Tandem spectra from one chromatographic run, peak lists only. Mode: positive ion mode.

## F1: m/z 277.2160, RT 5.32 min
(93.0701 100) (135.1167 75)
(107.0857 72) (121.1012 63)
(79.0546 58) (81.0703 35)
(95.0858 31) (149.1323 31)
(67.0548 28) (69.0705 18)
(109.1012 16) (133.1011 16)
(277.2166 15) (55.0548 14)
(119.0857 13) (147.1168 11)
(83.0861 10) (91.0547 10)
(105.0701 10) (163.1480 9)
(97.1014 6) (57.0704 6)
(123.1168 5) (131.0853 5)
(145.1008 5) (161.1321 5)
(171.1161 5) (159.1158 4)
(175.1479 2) (185.1318 2)
(129.0696 2) (137.0959 2)
(85.0650 2) (235.1681 2)
(149.0957 2) (136.1198 2)

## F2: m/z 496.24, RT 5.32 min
(341.1016 100) (342.1049 33)
(209.0442 28) (123.1168 4)
(210.0473 4) (355.1167 4)
(381.1329 3) (343.1088 2)
(221.0441 2) (81.0702 2)
(326.0775 2) (285.1115 2)
(382.1358 1) (367.1169 1)
(109.1012 1) (93.0701 1)

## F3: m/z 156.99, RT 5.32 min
(115.9641 100) (74.9380 31)
(133.9745 20) (125.0025 19)
(106.9921 16) (92.9484 10)
(97.0078 6) (142.0775 4)
(78.9975 3) (116.9726 3)
(110.0714 2) (72.9376 2)
(113.9635 2) (114.9659 2)
(126.9552 1) (156.9903 1)

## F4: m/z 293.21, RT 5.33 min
(293.2106 100) (151.1115 25)
(137.0959 22) (95.0492 15)
(81.0703 12) (95.0859 11)
(67.0547 9) (93.0701 8)
(69.0704 8) (57.0704 8)
(55.0548 7) (79.0546 7)
(83.0858 7) (109.1011 7)
(107.0857 6) (149.0958 6)
(119.0852 6) (163.1115 6)
(131.0852 6) (165.1269 6)
(91.0542 5) (71.0860 5)
(121.1014 5) (147.1168 5)
(97.0652 5) (145.1011 5)
(105.0699 3) (275.1991 3)
(133.1008 3) (109.0648 3)
(123.1167 3) (135.1167 3)
(85.0651 3) (159.1163 3)
(81.0338 2) (177.1273 2)

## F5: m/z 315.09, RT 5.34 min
(315.0857 100) (255.0647 96)
(213.0906 54) (255.1374 30)
(227.0699 27) (273.0748 13)
(243.0649 11) (225.0541 10)
(241.0489 9) (256.0691 9)
(231.1006 6) (185.0960 6)
(199.0744 6) (283.1323 4)
(171.0797 3) (95.0858 3)
(257.1165 2) (214.0939 1)
(228.0741 1) (187.0752 1)
(256.1413 1) (272.0670 1)
(69.0703 1) (81.0703 1)
(173.0955 1)

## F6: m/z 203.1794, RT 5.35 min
(203.1791 100) (147.1165 66)
(95.0857 55) (109.1012 40)
(105.0700 33) (133.1010 32)
(119.0855 30) (107.0856 30)
(81.0702 28) (161.1322 23)
(121.1011 22) (93.0701 16)
(123.1168 11) (175.1480 10)
(69.0704 8) (67.0547 6)
(91.0545 6) (148.1198 5)
(135.1166 4) (55.0547 4)
(79.0547 3) (83.0858 3)
(160.1221 3) (145.1011 2)
(84.9600 2) (96.0890 2)
(134.1044 2) (110.1046 2)
(108.0889 2) (159.1162 2)
(146.1044 2) (57.0703 2)
(97.1013 2) (120.0890 1)
(131.0846 1) (162.1355 1)

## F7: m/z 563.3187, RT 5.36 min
(563.3179 100) (335.2185 17)
(463.2651 3) (471.2700 3)
(389.2295 2) (115.0364 2)
(336.2226 1) (269.0984 1)

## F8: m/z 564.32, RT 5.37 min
(564.3215 100) (335.2188 43)
(336.2227 13) (463.2662 8)
(471.2717 6) (389.2299 5)
(115.0365 4) (472.2730 1)
(464.2708 1) (390.2336 1)
(83.0494 1) (363.2136 1)

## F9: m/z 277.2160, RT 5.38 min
(93.0702 100) (135.1167 68)
(107.0857 64) (121.1012 62)
(79.0547 51) (81.0703 35)
(149.1324 28) (95.0858 25)
(67.0548 23) (69.0704 15)
(55.0549 15) (109.1014 15)
(277.2160 15) (133.1009 13)
(119.0857 13) (105.0701 12)
(83.0860 10) (147.1170 10)
(91.0547 9) (163.1483 7)
(97.1013 6) (161.1322 6)
(131.0853 5) (123.1171 4)
(57.0705 4) (108.0893 4)
(85.0652 4) (94.0734 4)
(159.1175 4) (175.1480 3)
(122.1045 3) (221.1536 2)
(117.0701 2) (173.1323 2)
(97.0653 2) (185.1314 2)

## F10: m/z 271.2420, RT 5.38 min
(271.2416 100) (147.1166 49)
(95.0858 43) (123.1168 42)
(215.1791 40) (109.1013 38)
(149.1323 32) (201.1634 31)
(161.1323 28) (135.1167 27)
(175.1480 27) (107.0858 27)
(173.1323 26) (81.0703 26)
(121.1012 25) (159.1165 24)
(187.1478 23) (69.0704 21)
(145.1011 20) (119.0856 19)
(163.1480 18) (133.1012 18)
(189.1637 16) (105.0701 16)
(93.0701 13) (83.0860 11)
(229.1951 9) (177.1631 9)
(137.1324 9) (225.1633 8)
(131.0852 7) (55.0548 7)
(67.0550 6) (57.0704 5)
(97.1013 5) (71.0860 4)

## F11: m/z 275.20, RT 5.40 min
(133.1012 100) (275.2004 89)
(105.0701 73) (147.1167 62)
(119.0857 59) (91.0546 52)
(81.0703 33) (131.0854 29)
(145.1011 29) (159.1170 26)
(67.0548 25) (107.0858 24)
(95.0858 23) (93.0702 23)
(69.0705 18) (55.0549 17)
(79.0546 17) (83.0860 15)
(161.1323 15) (109.1013 14)
(121.1012 13) (257.1898 13)
(135.1168 12) (117.0696 12)
(173.1329 10) (149.0954 9)
(143.0852 8) (163.1116 8)
(239.1796 7) (171.1168 7)
(107.0494 6) (157.1012 6)
(183.1169 6) (197.1324 6)
(121.0649 6) (185.1324 6)

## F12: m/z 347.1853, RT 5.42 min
(259.0963 100) (83.0860 86)
(55.0549 59) (277.1069 23)
(273.1119 14) (329.1746 11)
(311.1638 10) (260.0997 8)
(243.1014 7) (261.1126 6)
(269.1164 6) (247.0961 5)
(255.1017 5) (241.0856 4)
(283.1687 4) (293.1529 3)
(225.1269 3) (245.0806 3)
(213.0911 3) (229.0855 3)
(301.1794 3) (269.1526 3)
(347.1829 3) (265.1577 3)
(227.1061 2) (271.1318 2)
(147.1166 2) (81.0701 1)
(114.0914 1) (201.0909 1)
(95.0856 1) (287.1281 1)
(84.0893 1) (264.0985 1)
(278.1085 1) (251.1069 1)

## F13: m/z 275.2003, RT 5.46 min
(133.1011 100) (275.2003 89)
(119.0856 87) (105.0701 82)
(147.1167 76) (91.0546 53)
(81.0703 39) (95.0859 32)
(93.0702 31) (159.1166 29)
(145.1010 28) (219.1742 28)
(107.0858 27) (131.0856 26)
(67.0548 26) (69.0704 22)
(55.0549 21) (79.0548 21)
(161.1324 21) (57.0341 16)
(117.0700 16) (83.0859 16)
(121.1013 16) (109.1014 13)
(173.1322 11) (257.1898 10)
(149.0962 10) (135.1165 9)
(157.1012 8) (183.1170 8)
(201.1631 7) (185.1327 7)
(109.0649 7) (163.1117 6)
(203.1431 6) (171.1165 6)

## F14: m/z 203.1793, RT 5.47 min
(203.1793 100) (147.1167 85)
(95.0858 71) (107.0857 64)
(109.1013 40) (133.1011 35)
(105.0701 34) (119.0856 29)
(81.0703 27) (121.1012 23)
(161.1324 20) (93.0702 12)
(69.0704 10) (91.0546 8)
(67.0549 8) (175.1475 8)
(123.1172 6) (143.0855 6)
(148.1197 5) (55.0548 5)
(185.1322 5) (79.0546 5)
(135.1169 4) (146.1042 4)
(96.0892 4) (83.0858 4)
(145.1010 4) (84.9600 4)
(159.1165 4) (108.0890 3)
(117.0700 3) (82.0737 2)
(57.0704 2) (147.0804 1)
(129.0700 1) (110.1048 1)

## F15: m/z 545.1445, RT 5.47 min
(459.1077 100) (487.1026 56)
(471.1078 41) (445.0916 31)
(427.0809 27) (429.0989 24)
(470.0993 24) (460.1129 20)
(456.0830 16) (441.0988 14)
(545.1456 12) (444.0838 11)
(488.1055 9) (428.0871 9)
(455.0768 8) (414.0714 8)
(415.0795 7) (472.0682 7)
(502.1266 7) (430.1093 5)
(446.0948 5) (442.1015 4)
(426.0730 4) (453.0970 4)
(457.0871 4) (503.1281 4)
(321.1458 3) (438.0738 3)
(400.0948 3) (485.2497 3)
(209.0445 2) (399.0859 1)
(452.0892 1) (469.0891 1)
(473.0880 1)

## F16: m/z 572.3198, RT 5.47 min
(572.3194 100) (344.2196 32)
(472.2676 7) (345.2237 3)
(471.2709 3) (398.2321 2)
(124.0370 2) (372.2155 2)
(304.2267 1) (326.2094 1)
(473.2720 1) (119.0859 1)

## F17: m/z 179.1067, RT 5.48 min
(133.1012 100) (179.1066 95)
(161.0961 52) (107.0858 44)
(93.0703 21) (121.0650 14)
(105.0702 12) (119.0857 7)
(135.1169 5) (134.1046 5)
(91.0547 5) (59.0499 5)
(155.9747 4) (137.0598 4)
(123.0441 4) (151.1119 3)
(162.0998 3) (109.1014 3)
(81.0704 3) (119.0493 3)
(95.0859 3) (108.0890 2)
(95.0495 2) (134.9563 2)
(137.0958 2) (143.0855 2)
(96.9380 2) (123.1170 2)
(109.0649 2) (161.1325 2)
(67.0547 1) (174.9845 1)
(146.0728 1) (137.9640 1)
(116.9721 1) (114.9484 1)

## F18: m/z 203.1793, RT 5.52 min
(203.1793 100) (147.1167 85)
(95.0858 62) (109.1013 46)
(133.1011 40) (119.0856 38)
(107.0857 38) (105.0701 36)
(81.0703 34) (161.1323 24)
(121.1012 24) (93.0702 17)
(69.0704 13) (123.1168 12)
(175.1480 11) (91.0545 9)
(67.0548 8) (135.1167 6)
(148.1200 5) (83.0860 5)
(79.0547 5) (160.1208 5)
(55.0549 5) (84.9600 4)
(146.1042 4) (145.1010 3)
(159.1169 3) (57.0704 2)
(143.0853 2) (96.0892 2)
(162.1355 2) (108.0891 2)
(134.1042 2) (110.1046 2)
(185.1327 2) (161.0953 2)

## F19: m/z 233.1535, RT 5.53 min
(177.0908 100) (233.1534 80)
(159.0803 26) (191.1065 25)
(151.0753 25) (173.0960 19)
(137.0595 11) (109.1014 10)
(145.1012 9) (215.1427 9)
(163.0750 9) (187.1481 8)
(178.0942 7) (131.0855 7)
(71.0861 6) (159.1162 5)
(105.0701 4) (95.0857 4)
(107.0856 4) (81.0702 4)
(57.0704 3) (205.1583 3)
(67.0546 3) (93.0701 3)
(119.0854 3) (161.1325 3)
(69.0704 2) (192.1096 2)
(160.0834 2) (174.0997 1)
(147.1164 1) (121.1014 1)
(173.1319 1) (145.0649 1)
(133.1009 1) (190.0991 1)

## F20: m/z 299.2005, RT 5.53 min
(213.1273 100) (173.0960 60)
(211.1116 58) (187.1116 50)
(199.1117 33) (281.1896 28)
(225.1271 26) (201.1272 21)
(185.0958 16) (197.0959 16)
(239.1432 14) (147.0803 13)
(83.0860 12) (99.0808 12)
(299.2003 11) (85.0653 11)
(214.1304 11) (215.1430 10)
(241.1590 10) (55.0549 9)
(212.1158 9) (109.1014 8)
(171.0805 8) (227.1427 7)
(198.1033 7) (159.0803 7)
(161.0961 6) (69.0705 5)
(188.1149 5) (95.0860 5)
(271.2047 5) (215.1066 5)
(174.1000 4) (226.1321 4)
(184.0880 4) (282.1931 4)

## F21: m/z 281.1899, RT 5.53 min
(211.1116 100) (281.1898 71)
(225.1272 68) (173.0960 49)
(109.1014 40) (187.1115 37)
(95.0859 34) (239.1428 32)
(197.0961 30) (199.1116 21)
(252.1507 21) (185.0961 21)
(147.0803 17) (253.1578 12)
(266.1663 12) (83.0860 11)
(212.1165 11) (237.1273 10)
(161.0960 10) (238.1347 10)
(159.0804 9) (81.0704 9)
(55.0549 9) (69.0705 9)
(171.0804 9) (226.1315 7)
(213.1277 7) (67.0549 7)
(175.1117 5) (210.1042 5)
(71.0860 5) (147.1164 5)
(223.1115 4) (107.0860 4)
(201.1274 4) (183.1164 4)

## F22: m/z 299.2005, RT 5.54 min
(213.1273 100) (173.0961 53)
(211.1117 53) (187.1116 45)
(199.1115 35) (214.1306 27)
(281.1898 21) (201.1273 19)
(225.1272 19) (212.1154 18)
(185.0960 15) (147.0804 14)
(174.0993 14) (197.0962 13)
(188.1150 12) (215.1433 11)
(282.1931 11) (99.0808 10)
(55.0550 10) (171.0805 10)
(83.0859 10) (200.1153 10)
(239.1428 10) (198.1026 9)
(299.2002 9) (85.0652 9)
(159.0804 8) (226.1307 8)
(109.1014 8) (241.1589 7)
(227.1427 7) (184.0880 6)
(202.1308 6) (161.0960 6)
(271.2056 6) (95.0859 6)

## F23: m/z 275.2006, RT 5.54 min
(149.0960 100) (133.1012 92)
(275.2003 82) (105.0702 78)
(119.0857 73) (147.1168 69)
(107.0858 60) (79.0547 49)
(67.0549 48) (91.0546 46)
(81.0704 40) (93.0703 37)
(109.1013 36) (55.0549 33)
(145.1011 32) (161.1324 30)
(121.1012 30) (95.0859 27)
(159.1169 24) (131.0856 23)
(69.0704 22) (83.0859 22)
(215.1793 21) (107.0493 21)
(257.1897 19) (229.1954 18)
(173.1324 15) (117.0698 15)
(125.0962 14) (135.0807 11)
(97.1015 11) (163.1115 10)
(135.1167 10) (71.0497 9)
(123.1171 9) (197.1322 6)

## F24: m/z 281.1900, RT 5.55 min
(211.1118 100) (225.1274 67)
(281.1901 63) (173.0962 49)
(109.1015 43) (95.0860 40)
(187.1118 38) (197.0961 36)
(239.1429 32) (212.1156 26)
(199.1119 22) (185.0961 21)
(226.1313 21) (252.1508 21)
(147.0805 18) (253.1569 14)
(83.0861 12) (69.0705 11)
(55.0550 11) (161.0962 10)
(237.1275 10) (266.1663 10)
(240.1465 10) (159.0806 9)
(174.0996 9) (171.0805 9)
(198.1006 9) (238.1346 9)
(213.1276 8) (81.0704 8)
(188.1152 7) (210.1039 7)
(67.0550 6) (223.1120 5)
(197.1325 5) (224.1184 5)

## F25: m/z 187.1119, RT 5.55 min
(187.1117 100) (159.0804 45)
(172.0882 31) (158.0726 23)
(159.1167 15) (131.0856 14)
(145.0648 7) (145.1012 7)
(169.1012 6) (55.9351 6)
(88.0219 6) (119.9754 5)
(141.0699 4) (79.0547 4)
(105.9351 4) (117.0701 4)
(128.9511 3) (163.9402 3)
(160.0833 3) (118.9676 3)
(121.0651 3) (135.9453 2)
(154.0774 2) (144.0932 2)
(146.0719 2) (90.9480 2)
(123.9454 2) (105.0702 2)
(181.9508 2) (116.9518 2)
(144.0567 2) (83.0860 2)
(118.9425 2) (173.0914 2)
(119.0856 2) (171.0768 1)

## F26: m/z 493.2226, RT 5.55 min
(341.1020 100) (209.0445 86)
(342.1053 13) (367.1178 10)
(407.1491 9) (381.1332 8)
(210.0479 6) (170.1090 5)
(223.1481 5) (209.1325 4)
(355.1174 4) (195.1171 4)
(395.1494 4) (329.1023 4)
(238.1712 4) (405.1328 3)
(123.0807 3) (221.0445 3)
(433.1662 3) (165.1274 3)
(235.0597 3) (169.1011 3)
(95.0859 2) (393.1342 2)
(99.0807 2) (196.1243 2)
(184.1244 2) (194.0573 2)
(408.1554 2) (145.1013 2)
(379.1571 2) (475.2104 2)
(121.1011 2) (419.1480 1)
(147.1167 1) (157.1011 1)

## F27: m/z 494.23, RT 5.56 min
(341.1018 100) (209.0443 99)
(342.1052 34) (210.0477 15)
(367.1172 9) (381.1324 8)
(407.1486 7) (170.1089 6)
(223.1479 5) (209.1322 4)
(195.1168 4) (368.1203 4)
(329.1013 4) (408.1526 4)
(355.1175 4) (123.0804 4)
(238.1710 3) (382.1364 3)
(395.1491 3) (343.1074 3)
(95.0859 3) (196.1239 3)
(165.1274 3) (169.1011 3)
(221.0444 3) (405.1326 2)
(235.0598 2) (99.0807 2)
(433.1634 2) (171.1149 2)
(393.1329 2) (147.1168 2)
(157.1014 2) (158.1090 2)
(210.1364 2) (145.1012 2)

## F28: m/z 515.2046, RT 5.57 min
(515.2037 100) (95.0858 10)
(278.1069 9) (209.0461 9)
(133.1013 8) (145.1009 7)
(88.0664 7) (97.8648 7)
(52.0367 7) (166.0770 6)

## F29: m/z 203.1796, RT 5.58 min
(203.1795 100) (147.1168 93)
(95.0859 59) (109.1015 43)
(81.0704 38) (133.1013 38)
(105.0702 37) (107.0859 35)
(121.1014 28) (119.0857 27)
(161.1324 22) (93.0704 16)
(69.0705 12) (135.1169 9)
(175.1478 8) (123.1169 8)
(91.0546 8) (67.0549 7)
(148.1201 6) (79.0549 5)
(160.1243 3) (83.0860 3)
(55.0548 3) (57.0704 2)
(110.1045 2) (106.0734 2)
(134.1043 2) (159.1169 1)
(108.0892 1) (96.0892 1)
(145.1009 1) (120.0890 1)
(162.1353 1)

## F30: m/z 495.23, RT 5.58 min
(342.1053 100) (209.0445 82)
(210.0479 50) (341.1021 49)
(343.1077 29) (211.0494 11)
(368.1210 10) (408.1525 9)
(382.1375 8) (170.1083 5)
(224.1512 5) (210.1359 4)
(123.0804 4) (406.1363 4)
(356.1193 4) (95.0860 4)
(171.1131 4) (196.1218 4)
(409.1566 4) (239.1746 3)
(434.1674 3) (383.1418 3)
(369.1225 3) (407.1455 3)
(381.1298 3) (209.1325 3)
(396.1518 3) (367.1179 3)
(221.0449 3) (330.1064 3)
(238.1714 3) (195.1162 3)
(165.1278 2) (99.0808 2)
(223.1479 2) (329.1016 2)

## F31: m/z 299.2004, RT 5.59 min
(213.1270 100) (211.1114 57)
(173.0959 55) (187.1114 47)
(199.1113 32) (281.1898 24)
(201.1270 23) (225.1273 21)
(185.0956 20) (299.2003 17)
(147.0801 17) (197.0955 14)
(95.0857 14) (83.0857 13)
(239.1426 12) (159.0802 12)
(55.0548 12) (99.0807 11)
(109.1011 11) (215.1423 11)
(214.1307 10) (171.0801 10)
(212.1164 9) (85.0649 9)
(161.0958 9) (121.1010 8)
(227.1429 8) (241.1584 8)
(271.2054 8) (69.0704 8)
(81.0702 8) (198.1034 7)
(57.0705 7) (188.1150 6)
(255.1746 6) (67.0548 6)

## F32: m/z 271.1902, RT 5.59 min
(71.0860 100) (57.0705 60)
(85.1015 59) (95.0858 58)
(81.0703 50) (155.1427 23)
(67.0547 15) (69.0704 8)
(137.1321 8) (173.0960 7)
(55.0548 5) (65.0290 5)
(187.1111 4) (211.1115 4)
(83.0494 4) (126.0548 4)
(128.0705 3) (83.0859 3)
(85.0287 3) (85.0651 3)
(173.1540 3) (109.1011 3)
(185.1320 2) (53.0030 2)
(72.0893 2) (271.1890 2)
(215.1426 2) (201.1264 2)
(225.1636 2) (147.1166 2)
(183.1169 1) (143.0846 1)
(57.0340 1) (127.0580 1)
(97.1012 1) (145.1008 1)

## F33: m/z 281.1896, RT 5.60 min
(211.1115 100) (281.1897 68)
(225.1270 68) (95.0858 63)
(109.1013 46) (173.0957 43)
(81.0703 40) (67.0548 37)
(197.0959 34) (187.1114 30)
(239.1426 27) (252.1506 23)
(83.0859 21) (199.1118 19)
(185.0956 19) (147.0805 18)
(69.0704 18) (96.0891 17)
(82.0737 15) (55.0549 14)
(107.0857 12) (253.1578 12)
(266.1658 11) (212.1171 10)
(93.0703 10) (57.0705 10)
(159.0800 9) (68.0579 9)
(161.0956 9) (110.1047 9)
(238.1347 9) (121.1010 8)
(97.1014 8) (213.1273 7)
(135.1164 7) (237.1279 7)

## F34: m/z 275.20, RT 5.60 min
(275.2002 100) (105.0701 88)
(133.1010 85) (147.1166 80)
(119.0856 70) (91.0546 48)
(93.0702 38) (79.0547 34)
(107.0856 33) (67.0548 32)
(81.0703 31) (55.0549 28)
(95.0859 28) (145.1010 27)
(131.0854 26) (159.1166 23)
(69.0704 21) (161.1322 20)
(149.0958 20) (109.1013 18)
(121.1012 18) (173.1324 14)
(83.0858 13) (117.0700 12)
(257.1900 11) (107.0495 8)
(71.0497 8) (135.1165 8)
(97.1016 8) (157.1009 8)
(163.1112 7) (135.0806 7)
(57.0705 7) (137.0962 6)
(83.0496 6) (85.0653 6)

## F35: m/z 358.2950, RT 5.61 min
(60.0450 100) (262.2524 47)
(280.2628 29) (95.0858 25)
(81.0703 18) (67.0548 15)
(74.0604 14) (102.0552 14)
(116.0705 13) (93.0702 11)
(119.0857 11) (69.0704 10)
(114.0917 10) (121.1010 10)
(107.0859 9) (133.1010 9)
(57.0705 9) (83.0857 9)
(135.1160 9) (109.1012 8)
(79.0546 8) (91.0544 8)
(72.0448 7) (298.2736 7)
(105.0701 6) (97.1012 6)
(90.0553 5) (81.0337 5)
(56.0501 5) (147.1167 4)
(55.0548 4) (250.2531 4)
(123.1167 3) (71.0860 3)
(84.0446 3) (263.2590 3)

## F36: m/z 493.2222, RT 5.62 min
(341.1014 100) (209.0441 88)
(342.1047 14) (367.1174 9)
(407.1472 8) (381.1328 8)
(223.1467 5) (210.0476 5)
(170.1088 5) (238.1711 4)
(209.1322 4) (303.0852 4)
(395.1459 4) (329.1014 4)
(195.1164 4) (355.1162 3)
(151.0388 3) (405.1317 3)
(123.0805 3) (235.0595 3)
(95.0856 3) (123.0440 3)
(81.0702 3) (393.1322 3)
(169.1011 3) (147.1166 2)
(157.1013 2) (109.1011 2)
(196.1231 2) (99.0806 2)
(215.1423 2) (433.1660 2)
(145.1007 2) (165.1269 2)
(165.0539 1) (379.1549 1)

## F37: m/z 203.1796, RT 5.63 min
(147.1167 100) (203.1793 96)
(95.0859 57) (81.0704 50)
(105.0701 42) (133.1012 41)
(109.1014 39) (119.0857 33)
(107.0858 27) (161.1324 23)
(121.1013 22) (69.0704 15)
(93.0703 11) (123.1169 10)
(91.0546 8) (67.0548 7)
(148.1201 7) (175.1481 7)
(160.1244 5) (135.1167 5)
(79.0547 5) (83.0861 4)
(55.0550 4) (145.1014 3)
(159.1165 3) (134.1046 2)
(57.0705 2) (120.0890 2)
(96.0892 2) (82.0738 2)
(110.1047 1) (108.0889 1)
(84.9604 1) (162.1360 1)
(106.0735 1)

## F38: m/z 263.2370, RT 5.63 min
(95.0859 100) (81.0704 98)
(109.1014 65) (67.0548 61)
(123.1169 25) (133.1011 25)
(93.0702 23) (263.2368 22)
(245.2265 21) (121.1013 21)
(83.0860 20) (57.0706 19)
(107.0858 19) (147.1168 19)
(69.0705 19) (119.0856 17)
(135.1168 15) (79.0547 15)
(161.1325 14) (163.1482 13)
(175.1479 12) (105.0702 12)
(149.1325 12) (55.0549 12)
(71.0861 11) (97.0651 11)
(97.1014 10) (91.0546 10)
(137.1324 9) (151.1479 9)
(165.1637 9) (99.0807 7)
(111.0806 7) (85.0653 7)
(85.1015 6) (189.1642 5)

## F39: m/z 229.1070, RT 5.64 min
(85.0288 100) (83.0496 71)
(55.0549 32) (101.0600 7)
(57.0342 5) (111.0443 4)
(86.0321 3) (211.0965 2)
(109.1014 2) (67.0548 2)
(84.0529 2) (129.0546 2)
(95.0858 1) (71.0497 1)
(71.0861 1) (81.0704 1)
(57.0706 1) (69.0341 1)
(56.0583 1)

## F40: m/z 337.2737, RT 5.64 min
(81.0704 100) (95.0859 97)
(67.0548 64) (109.1014 58)
(69.0705 49) (83.0860 39)
(57.0342 30) (55.0549 29)
(123.1170 28) (97.1015 23)
(93.0702 22) (121.1013 21)
(107.0858 17) (133.1012 15)
(79.0547 14) (263.2371 13)
(337.2728 11) (57.0705 11)
(147.1169 11) (135.1169 11)
(119.0858 10) (161.1323 10)
(105.0700 9) (91.0547 9)
(137.1324 9) (149.1326 8)
(175.1479 8) (163.1482 7)
(97.0651 6) (85.0652 5)
(191.0008 5) (111.1174 4)
(111.0804 4) (245.2267 4)
(71.0860 2) (151.1485 2)

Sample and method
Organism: Euphorbiaceae
Instrument: Q-Exactive Plus
Preparation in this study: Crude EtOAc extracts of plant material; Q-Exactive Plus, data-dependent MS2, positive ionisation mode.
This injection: material: plant crude extract; setting: New Caledonia; method: Q-Exactive Plus, ddMS2, positive mode; extract: ethyl acetate
Study: New Caledonian Euphorbiaceae part1
Accession: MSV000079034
